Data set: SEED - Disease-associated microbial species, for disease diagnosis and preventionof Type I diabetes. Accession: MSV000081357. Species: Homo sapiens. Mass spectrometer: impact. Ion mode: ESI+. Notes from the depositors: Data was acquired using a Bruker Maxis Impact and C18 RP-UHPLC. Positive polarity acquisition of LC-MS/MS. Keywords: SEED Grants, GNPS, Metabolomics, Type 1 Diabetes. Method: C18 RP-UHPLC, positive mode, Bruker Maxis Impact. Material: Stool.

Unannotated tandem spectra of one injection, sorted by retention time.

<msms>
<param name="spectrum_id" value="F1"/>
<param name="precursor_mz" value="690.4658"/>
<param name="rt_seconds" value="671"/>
<MZ>90.978 129.989 158.966 216.926 226.955 265.965 352.904 648.125 648.451 648.785 649.110 666.796 667.063 667.124 667.465 667.799 667.961 668.138 668.467 668.802 669.141 687.465</MZ>
<I>78 29 58 122 283 53 38 43 21 54 27 70 34 52 1000 979 22 597 257 134 57 22</I>
</msms>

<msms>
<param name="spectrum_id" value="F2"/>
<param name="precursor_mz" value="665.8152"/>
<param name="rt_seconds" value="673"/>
<MZ>90.977 129.990 158.966 216.927 226.957 265.970 380.255 389.259 409.273 438.302 467.319 496.348 621.425 648.116 663.214 663.425 663.476 663.619 663.710</MZ>
<I>223 169 725 239 982 328 147 171 174 157 247 166 193 422 189 239 1000 161 217</I>
</msms>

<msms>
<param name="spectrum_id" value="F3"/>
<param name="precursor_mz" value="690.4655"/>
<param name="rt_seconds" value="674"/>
<MZ>158.968 216.925 226.956 666.799 667.465 667.801 668.135 668.468 668.799 669.137</MZ>
<I>33 64 103 31 932 1000 589 287 119 33</I>
</msms>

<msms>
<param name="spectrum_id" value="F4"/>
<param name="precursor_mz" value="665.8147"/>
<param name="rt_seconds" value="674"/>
<MZ>158.969 175.138 226.956 265.967 362.929 380.251 389.258 409.277 467.315 496.339 505.339 554.386 563.390 648.112 648.449 662.863 663.203 663.471 663.950 664.200</MZ>
<I>465 136 1000 263 126 170 221 183 186 171 144 152 182 226 140 125 200 938 144 155</I>
</msms>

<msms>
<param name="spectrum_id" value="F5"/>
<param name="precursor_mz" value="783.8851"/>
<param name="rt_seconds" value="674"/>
<MZ>158.966 226.956 243.947 265.967 362.936 764.208 764.539 764.790 764.876 765.202 765.545 765.871 766.210 780.531 783.888</MZ>
<I>54 170 40 45 22 761 1000 29 654 255 143 30 21 39 994</I>
</msms>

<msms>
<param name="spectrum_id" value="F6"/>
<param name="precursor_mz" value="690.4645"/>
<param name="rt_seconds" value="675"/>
<MZ>158.965 216.926 226.956 265.965 666.791 667.465 667.801 668.135 668.469 668.803 669.137</MZ>
<I>27 53 115 20 23 981 1000 713 328 152 44</I>
</msms>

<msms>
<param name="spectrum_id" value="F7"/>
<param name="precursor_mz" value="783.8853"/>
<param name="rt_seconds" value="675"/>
<MZ>90.978 158.966 226.954 265.970 379.921 409.266 430.920 667.805 668.116 764.204 764.539 764.873 765.211 765.537 765.873 780.537 783.888</MZ>
<I>25 33 126 26 17 17 21 28 17 647 757 518 140 68 27 22 1000</I>
</msms>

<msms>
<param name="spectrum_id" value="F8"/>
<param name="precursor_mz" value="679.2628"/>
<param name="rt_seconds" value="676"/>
<MZ>117.093 158.968 175.140 216.927 226.954 270.978 337.111 338.113 365.142 366.146 367.144 389.254 438.295 447.297 467.318 505.343 554.885 563.387 621.421 657.797 676.658 676.793 677.127 677.462</MZ>
<I>22 36 27 24 86 31 450 116 1000 259 27 52 23 45 33 53 23 56 64 25 20 43 34 39</I>
</msms>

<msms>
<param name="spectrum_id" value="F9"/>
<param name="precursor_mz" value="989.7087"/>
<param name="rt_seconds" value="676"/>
<MZ>158.968 175.138 226.955 243.944 265.967 294.945 337.110 362.930 379.921 430.916 447.299 447.915 469.940 498.915 515.899 624.832 651.886 989.702</MZ>
<I>40 14 116 25 28 14 14 26 15 17 20 23 17 16 21 17 17 1000</I>
</msms>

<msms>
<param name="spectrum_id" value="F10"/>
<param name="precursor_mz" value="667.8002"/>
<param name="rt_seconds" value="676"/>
<MZ>226.954 667.800</MZ>
<I>8 1000</I>
</msms>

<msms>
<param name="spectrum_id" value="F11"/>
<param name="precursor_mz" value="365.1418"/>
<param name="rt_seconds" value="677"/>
<MZ>90.978 158.966 226.953 243.098 365.141</MZ>
<I>1000 726 277 41 854</I>
</msms>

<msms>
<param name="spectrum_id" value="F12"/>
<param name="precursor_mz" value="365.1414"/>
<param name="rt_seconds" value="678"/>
<MZ>90.978 105.031 158.967 159.970 161.022 226.956 363.207 365.141</MZ>
<I>832 61 649 32 69 209 38 1000</I>
</msms>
